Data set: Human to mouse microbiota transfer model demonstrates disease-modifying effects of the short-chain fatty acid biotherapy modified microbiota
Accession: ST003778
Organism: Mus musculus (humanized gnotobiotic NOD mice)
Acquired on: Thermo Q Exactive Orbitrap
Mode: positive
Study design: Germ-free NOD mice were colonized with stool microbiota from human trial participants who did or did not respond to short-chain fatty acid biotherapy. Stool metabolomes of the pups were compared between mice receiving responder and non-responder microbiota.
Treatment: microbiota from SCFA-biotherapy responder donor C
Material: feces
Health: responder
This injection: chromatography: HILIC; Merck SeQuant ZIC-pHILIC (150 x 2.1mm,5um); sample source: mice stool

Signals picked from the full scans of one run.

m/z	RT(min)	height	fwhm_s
87.0442	5.52	2.1e6	51
304.1184	5.52	1.2e6	53
455.3526	5.54	3.8e6	53
439.3576	5.54	3.7e6	63
228.1598	5.54	1.7e6	52
381.1654	5.54	1.1e6	13
397.1738	5.55	1.1e6	28
316.1530	5.57	2.1e6	45
475.3784	5.57	1.7e6	54
284.1253	5.58	1.6e6	54
559.4545	5.61	1.2e6	7
282.1463	5.63	1.2e6	62
144.9825	5.64	1.1e6	25
362.1720	5.64	1.1e6	9
121.0650	5.66	2.5e6	61
104.0707	5.68	1.6e6	70
338.1725	5.68	1.3e6	34
413.1719	5.68	1.1e6	8
274.1076	5.69	1.7e6	24
458.3719	5.71	3.9e6	64
456.3561	5.71	1.4e6	59
230.0848	5.71	1.4e6	10
305.1137	5.71	1.3e6	14
425.1923	5.71	1.3e6	12
427.3250	5.71	1.2e6	12
231.1707	5.72	5.4e6	9
364.1388	5.72	2.0e6	48
302.1367	5.72	1.3e6	52
239.1028	5.72	1.2e6	89
276.1450	5.72	1.1e6	42
368.1834	5.72	1.1e6	6
166.0867	5.72	1.1e6	72
319.1284	5.74	2.0e6	22
204.1236	5.74	1.6e6	114
397.1977	5.74	1.6e6	6
258.0976	5.74	1.4e6	69
329.1150	5.74	1.4e6	13
232.0974	5.74	1.1e6	17
416.1722	5.74	1.1e6	9
258.1455	5.74	1.1e6	64
